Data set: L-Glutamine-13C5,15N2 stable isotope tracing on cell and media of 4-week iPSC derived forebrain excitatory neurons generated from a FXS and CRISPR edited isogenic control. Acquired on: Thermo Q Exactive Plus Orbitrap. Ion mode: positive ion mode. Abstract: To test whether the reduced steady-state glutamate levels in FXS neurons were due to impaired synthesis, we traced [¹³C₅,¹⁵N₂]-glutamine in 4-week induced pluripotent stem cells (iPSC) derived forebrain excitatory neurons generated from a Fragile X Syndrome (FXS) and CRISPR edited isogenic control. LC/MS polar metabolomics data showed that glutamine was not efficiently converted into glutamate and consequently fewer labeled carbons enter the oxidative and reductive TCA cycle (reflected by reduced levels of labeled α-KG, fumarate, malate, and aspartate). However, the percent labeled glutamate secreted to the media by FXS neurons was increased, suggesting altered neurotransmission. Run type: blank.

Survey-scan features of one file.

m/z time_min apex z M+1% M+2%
147.055 12.52 8.6e4 - - -
402.164 12.52 7.9e4 - - -
147.130 12.52 6.4e4 - - -
133.076 12.52 6.0e4 - - -
174.124 12.52 5.4e4 - - -
337.170 12.55 6.8e5 1 18 13
483.276 12.55 1.8e5 - - -
89.098 12.55 1.5e5 - - -
167.118 12.55 1.3e5 - - -
315.200 12.55 1.0e5 - - -
213.094 12.55 9.9e4 - - -
164.082 12.55 6.2e4 - - -
113.060 12.55 5.9e4 - - -
150.027 12.55 5.1e4 - - -
314.269 12.55 4.7e4 - - -
83.061 12.57 7.2e5 - - -
368.221 12.57 6.6e5 1 18 -
112.076 12.57 3.4e5 - - -
136.106 12.57 2.9e5 - - -
293.218 12.57 2.0e5 - - -
331.165 12.57 1.6e5 - - -
477.270 12.57 1.5e5 - - -
85.078 12.57 7.3e4 - - -
167.107 12.57 6.3e4 - - -
234.077 12.59 7.8e5 1 10 -
194.085 12.59 3.1e5 1 21 -
435.195 12.59 2.9e5 1 24 -
527.252 12.59 2.6e5 1 22 -
207.051 12.59 2.5e5 - - -
244.098 12.59 2.1e5 - - -
82.066 12.59 1.7e5 - - -
192.080 12.59 1.7e5 - - -
673.344 12.59 1.4e5 1 52 -
260.072 12.59 1.3e5 - - -
214.099 12.59 1.2e5 - - -
212.106 12.59 1.1e5 - - -
84.084 12.59 9.4e4 - - -
137.104 12.59 6.5e4 - - -
398.264 12.59 5.3e4 - - -
123.081 12.59 4.4e4 - - -
173.128 12.62 2.4e5 - - -
435.146 12.62 1.2e5 - - -
624.300 12.62 8.7e4 - - -
285.181 12.62 4.3e4 - - -
250.051 12.64 5.0e5 1 11 -
155.127 12.64 1.3e5 - - -
137.065 12.64 5.8e4 - - -
182.024 12.64 5.3e4 - - -
215.094 12.64 5.2e4 - - -
210.109 12.67 3.0e5 - - -
415.218 12.67 1.3e5 - - -
399.156 12.67 1.1e5 - - -
209.165 12.67 5.1e4 - - -
233.124 12.69 2.8e5 - - -
209.075 12.71 3.7e5 - - -
377.162 12.71 1.2e5 - - -
157.080 12.71 1.2e5 - - -
363.046 12.71 5.8e4 - - -
105.070 12.71 5.7e4 - - -
195.113 12.71 5.1e4 - - -
290.269 12.71 4.9e4 - - -
263.146 12.71 3.5e4 - - -
250.101 12.74 7.2e4 - - -
87.045 12.74 6.6e4 - - -
105.103 12.74 6.5e4 - - -
284.961 12.74 5.3e4 - - -
96.081 12.76 7.6e5 - - -
240.180 12.76 6.1e4 - - -
225.052 12.76 5.7e4 - - -
247.043 12.76 5.1e4 - - -
185.165 12.76 4.7e4 - - -
117.091 12.76 4.3e4 - - -
95.061 12.79 4.6e5 - - -
231.069 12.79 3.1e5 - - -
249.067 12.79 2.6e5 - - -
266.079 12.79 1.1e5 - - -
192.102 12.79 6.6e4 - - -
150.075 12.79 6.3e4 - - -
326.280 12.79 4.8e4 - - -
200.165 12.79 3.9e4 - - -
137.984 12.81 8.3e4 - - -
74.094 12.81 7.9e4 - - -
186.124 12.81 5.4e4 - - -
132.077 12.81 5.3e4 - - -
383.217 12.81 5.2e4 - - -
228.171 12.81 4.6e4 - - -
120.972 12.83 9.8e4 - - -
297.041 12.83 7.1e4 - - -
75.094 12.83 6.4e4 - - -
114.105 12.83 6.2e4 - - -
121.076 12.83 5.8e4 - - -
215.158 12.83 4.0e4 - - -
89.073 12.83 4.0e4 - - -
144.077 12.83 3.9e4 - - -
315.039 12.86 6.5e4 - - -
187.144 12.86 4.7e4 - - -
123.081 12.86 4.1e4 - - -
163.108 12.86 4.0e4 - - -
130.098 12.88 6.7e5 - - -
186.944 12.88 1.0e5 - - -
146.165 12.88 9.4e4 - - -
183.078 12.88 7.4e4 - - -
365.188 12.88 7.2e4 - - -
200.128 12.88 5.6e4 - - -
168.123 12.88 5.4e4 - - -
86.097 12.91 8.5e5 - - -
365.176 12.91 8.4e4 - - -
387.170 12.91 8.0e4 - - -
343.193 12.91 7.7e4 - - -
232.118 12.91 6.2e4 - - -
153.066 12.91 4.8e4 - - -
70.066 12.93 4.1e5 - - -
175.141 12.93 1.7e5 - - -
184.133 12.93 6.5e4 - - -
162.112 12.93 5.9e4 - - -
110.097 12.93 4.6e4 - - -
70.065 12.95 9.4e4 - - -
178.035 12.95 6.9e4 - - -
112.040 12.95 5.1e4 - - -
240.112 12.98 7.8e4 - - -
170.081 12.98 5.4e4 - - -
126.128 12.98 5.4e4 - - -
221.074 12.98 5.1e4 - - -
126.103 12.98 3.7e4 - - -
175.125 13.00 8.0e5 - - -
83.061 13.00 6.9e5 - - -
70.066 13.00 5.5e5 1 10 -
175.129 13.00 3.9e5 - - -
175.144 13.00 1.4e5 - - -
567.306 13.00 1.2e5 - - -
165.071 13.00 8.0e4 - - -
201.135 13.00 7.9e4 - - -
168.077 13.00 7.4e4 - - -
117.139 13.00 5.6e4 - - -
105.034 13.00 5.3e4 - - -
238.115 13.03 5.6e5 - - -
235.057 13.03 2.2e5 - - -
254.092 13.03 1.7e5 - - -
180.136 13.03 1.0e5 - - -
259.063 13.03 7.3e4 - - -
589.288 13.03 5.8e4 - - -
314.269 13.03 5.3e4 - - -
196.126 13.03 4.8e4 - - -
393.194 13.05 4.6e5 1 12 -
157.108 13.05 2.3e5 - - -
167.154 13.05 8.4e4 - - -
368.196 13.05 8.1e4 - - -
387.186 13.05 6.4e4 - - -
239.078 13.05 5.6e4 - - -
107.071 13.05 5.4e4 - - -
112.061 13.05 3.4e4 - - -
86.097 13.07 9.5e5 - - -
179.090 13.07 4.0e5 - - -
393.181 13.07 2.2e5 - - -
415.176 13.07 2.0e5 - - -
180.074 13.07 1.4e5 - - -
276.074 13.07 1.0e5 - - -
408.188 13.07 8.8e4 - - -
545.325 13.07 8.8e4 - - -
253.096 13.07 7.1e4 - - -
166.123 13.07 6.6e4 - - -
157.144 13.07 5.6e4 - - -
153.077 13.07 5.5e4 - - -
185.128 13.07 4.8e4 - - -
396.227 13.10 2.3e5 - - -
175.193 13.10 1.3e5 - - -
117.066 13.10 8.6e4 - - -
172.113 13.10 7.4e4 - - -
211.108 13.10 5.5e4 - - -
309.227 13.10 5.2e4 - - -
123.081 13.10 5.1e4 - - -
175.131 13.12 2.2e5 - - -
175.094 13.12 1.6e5 - - -
409.169 13.12 7.5e4 - - -
235.098 13.12 5.5e4 - - -
174.149 13.12 5.3e4 - - -
400.244 13.12 5.3e4 - - -
102.067 13.12 5.2e4 - - -
164.107 13.12 5.0e4 - - -
203.121 13.12 4.5e4 - - -
175.113 13.15 8.2e5 - - -
70.066 13.15 5.3e5 - - -
213.075 13.15 3.8e5 - - -
175.104 13.15 3.7e5 - - -
175.136 13.15 2.5e5 - - -
112.089 13.15 5.0e4 - - -
117.091 13.15 4.9e4 - - -
209.190 13.15 4.7e4 - - -
97.076 13.17 4.8e5 - - -
237.081 13.17 3.4e5 - - -
241.065 13.17 1.7e5 - - -
279.141 13.17 7.4e4 - - -
415.163 13.17 7.1e4 - - -
499.146 13.17 6.7e4 - - -
239.116 13.17 6.7e4 - - -
300.645 13.17 5.6e4 - - -
159.096 13.19 8.2e4 - - -
257.038 13.19 7.7e4 - - -
116.082 13.19 7.3e4 - - -
175.148 13.19 6.9e4 - - -
198.098 13.19 6.3e4 - - -
223.169 13.19 5.4e4 - - -
197.092 13.22 5.5e4 - - -
145.170 13.22 5.1e4 - - -
149.096 13.22 4.5e4 - - -
106.053 13.22 4.5e4 - - -
164.070 13.22 4.2e4 - - -
343.045 13.24 6.6e4 - - -
79.042 13.24 5.9e4 - - -
189.123 13.24 5.3e4 - - -
105.070 13.24 5.1e4 - - -
313.176 13.24 4.9e4 - - -
182.024 13.24 4.2e4 - - -
120.102 13.24 3.5e4 - - -
259.075 13.27 1.8e5 - - -
277.073 13.27 1.3e5 - - -
325.047 13.27 1.1e5 - - -
192.102 13.27 4.6e4 - - -
127.123 13.29 7.3e4 - - -
194.154 13.29 5.3e4 - - -
164.092 13.29 5.1e4 - - -
133.086 13.29 4.5e4 - - -
195.138 13.29 4.4e4 - - -
203.184 13.29 3.7e4 - - -
140.021 13.29 3.7e4 - - -
160.901 13.32 4.3e4 - - -
225.196 13.32 4.2e4 - - -
133.076 13.34 5.9e4 - - -
309.227 13.34 4.3e4 - - -
135.117 13.34 4.0e4 - - -
139.123 13.36 9.4e5 - - -
186.149 13.36 4.8e4 - - -
144.077 13.36 4.4e4 - - -
173.165 13.39 5.5e4 - - -
168.069 13.39 5.2e4 - - -
193.108 13.39 4.7e4 - - -
86.097 13.41 7.3e5 - - -
208.170 13.41 6.4e4 - - -
230.175 13.41 4.9e4 - - -
241.180 13.41 4.8e4 - - -
150.027 13.41 4.2e4 - - -
121.076 13.41 4.2e4 - - -
232.181 13.41 3.4e4 - - -
290.269 13.44 4.6e4 - - -
97.076 13.46 4.1e5 - - -
127.058 13.46 4.4e4 - - -
197.093 13.46 3.4e4 - - -
86.097 13.48 8.1e5 - - -
203.007 13.48 6.2e4 - - -
200.165 13.48 5.0e4 - - -
193.122 13.48 4.6e4 - - -
85.085 13.48 4.4e4 - - -
272.186 13.48 4.2e4 - - -
156.077 13.51 5.2e5 - - -
112.040 13.51 5.3e4 - - -
286.958 13.51 5.1e4 - - -
105.034 13.51 5.0e4 - - -
266.079 13.51 4.4e4 - - -
254.175 13.51 4.4e4 - - -
153.091 13.51 3.8e4 - - -
120.102 13.51 3.7e4 - - -
197.009 13.53 9.1e4 - - -
291.640 13.53 5.1e4 - - -
145.170 13.53 4.4e4 - - -
182.118 13.53 3.5e4 - - -
180.044 13.56 1.2e5 - - -
117.091 13.56 5.6e4 - - -
181.133 13.56 3.9e4 - - -
145.934 13.58 4.8e4 - - -
113.060 13.61 5.3e4 - - -
133.101 13.61 5.1e4 - - -
176.092 13.61 3.9e4 - - -
331.147 13.63 6.8e4 - - -
212.085 13.63 4.5e4 - - -
232.170 13.63 4.0e4 - - -
275.091 13.63 4.0e4 - - -
146.926 13.63 3.2e4 - - -
105.103 13.65 5.0e4 - - -
114.104 13.65 4.5e4 - - -
358.233 13.68 3.9e4 - - -
251.146 13.70 4.7e4 - - -
268.893 13.70 4.5e4 - - -
158.986 13.70 4.4e4 - - -
208.170 13.70 4.4e4 - - -
199.015 13.70 4.1e4 - - -
198.001 13.70 3.6e4 - - -
196.126 13.70 3.5e4 - - -
140.021 13.73 6.1e4 - - -
178.098 13.73 5.0e4 - - -
220.925 13.73 4.6e4 - - -
170.081 13.73 4.5e4 - - -
223.954 13.73 4.0e4 - - -
124.004 13.73 3.9e4 - - -
113.091 13.75 7.6e4 - - -
383.217 13.75 4.4e4 - - -
172.146 13.75 4.1e4 - - -
212.033 13.77 4.9e4 - - -
200.201 13.77 3.6e4 - - -
173.092 13.80 5.0e4 - - -
164.107 13.80 3.7e4 - - -
122.060 13.80 3.6e4 - - -
163.087 13.80 3.5e4 - - -
139.098 13.82 5.2e4 - - -
201.123 13.82 5.1e4 - - -
157.080 13.82 4.5e4 - - -
228.171 13.82 4.1e4 - - -
140.959 13.82 4.0e4 - - -
127.098 13.82 3.9e4 - - -
127.058 13.82 3.6e4 - - -
251.149 13.85 4.5e4 - - -
122.007 13.87 2.6e5 1 16 -
280.983 13.87 6.1e4 - - -
159.100 13.87 4.3e4 - - -
164.921 13.87 4.0e4 - - -
115.076 13.87 3.6e4 - - -
197.092 13.90 4.2e4 - - -
121.076 13.90 3.8e4 - - -
167.093 13.92 6.0e4 - - -
168.069 13.92 5.3e4 - - -
211.108 13.92 4.3e4 - - -
218.955 13.92 3.6e4 - - -
295.150 13.92 3.6e4 - - -
326.280 13.94 4.0e4 - - -
209.154 13.94 3.9e4 - - -
163.033 13.97 1.0e5 - - -
135.081 13.97 4.1e4 - - -
193.122 13.99 3.8e4 - - -
358.233 13.99 3.7e4 - - -
145.108 14.02 2.5e5 - - -
219.989 14.02 7.6e4 - - -
221.074 14.02 5.1e4 - - -
260.912 14.02 4.7e4 - - -
223.955 14.02 4.6e4 - - -
208.170 14.02 4.5e4 - - -
84.064 14.02 4.4e4 - - -
218.896 14.02 4.3e4 - - -
181.122 14.04 3.8e4 - - -
183.149 14.04 3.2e4 - - -
141.051 14.07 1.5e5 - - -
142.948 14.07 9.7e4 - - -
194.154 14.07 5.1e4 - - -
105.103 14.07 4.3e4 - - -
185.184 14.07 4.2e4 - - -
198.001 14.07 4.2e4 - - -
135.117 14.07 4.1e4 - - -
119.061 14.07 3.2e4 - - -
241.180 14.09 5.2e4 - - -
160.901 14.09 4.6e4 - - -
75.100 14.11 5.3e5 - - -
286.958 14.11 5.3e4 - - -
286.310 14.11 4.5e4 - - -
228.171 14.11 4.4e4 - - -
150.075 14.11 4.3e4 - - -
146.926 14.11 3.0e4 - - -
202.918 14.14 7.7e4 - - -
96.056 14.14 4.6e4 - - -
130.106 14.14 4.5e4 - - -
71.069 14.14 4.3e4 - - -
256.984 14.14 4.0e4 - - -
201.973 14.14 4.0e4 - - -
212.128 14.14 4.0e4 - - -
142.142 14.14 3.7e4 - - -
272.186 14.16 5.3e4 - - -
182.093 14.19 5.9e4 - - -
153.077 14.19 5.0e4 - - -
133.101 14.19 4.6e4 - - -
180.087 14.19 4.0e4 - - -
196.126 14.19 3.4e4 - - -
87.045 14.21 5.9e4 - - -
195.113 14.21 5.4e4 - - -
212.106 14.21 5.1e4 - - -
200.237 14.21 5.0e4 - - -
162.113 14.21 4.7e4 - - -
175.098 14.21 4.4e4 - - -
115.076 14.21 4.0e4 - - -
192.138 14.21 3.6e4 - - -
203.956 14.23 8.3e4 - - -
164.107 14.23 5.3e4 - - -
388.181 14.23 4.6e4 - - -
438.841 14.23 4.4e4 - - -
139.018 14.26 7.1e5 - - -
82.014 14.26 8.0e4 - - -
180.138 14.26 5.1e4 - - -
529.235 14.28 1.0e5 - - -
189.123 14.28 6.1e4 - - -
188.942 14.28 5.2e4 - - -
235.181 14.33 4.9e4 - - -
383.217 14.33 4.8e4 - - -
159.100 14.33 4.0e4 - - -
185.129 14.33 3.9e4 - - -
114.105 14.35 4.8e4 - - -
284.927 14.35 4.3e4 - - -
112.040 14.35 4.2e4 - - -
162.113 14.38 5.4e4 - - -
290.269 14.38 4.5e4 - - -
193.122 14.38 4.2e4 - - -
124.004 14.40 4.7e4 - - -
275.091 14.40 3.6e4 - - -
223.955 14.40 3.1e4 - - -
139.123 14.43 9.5e5 - - -
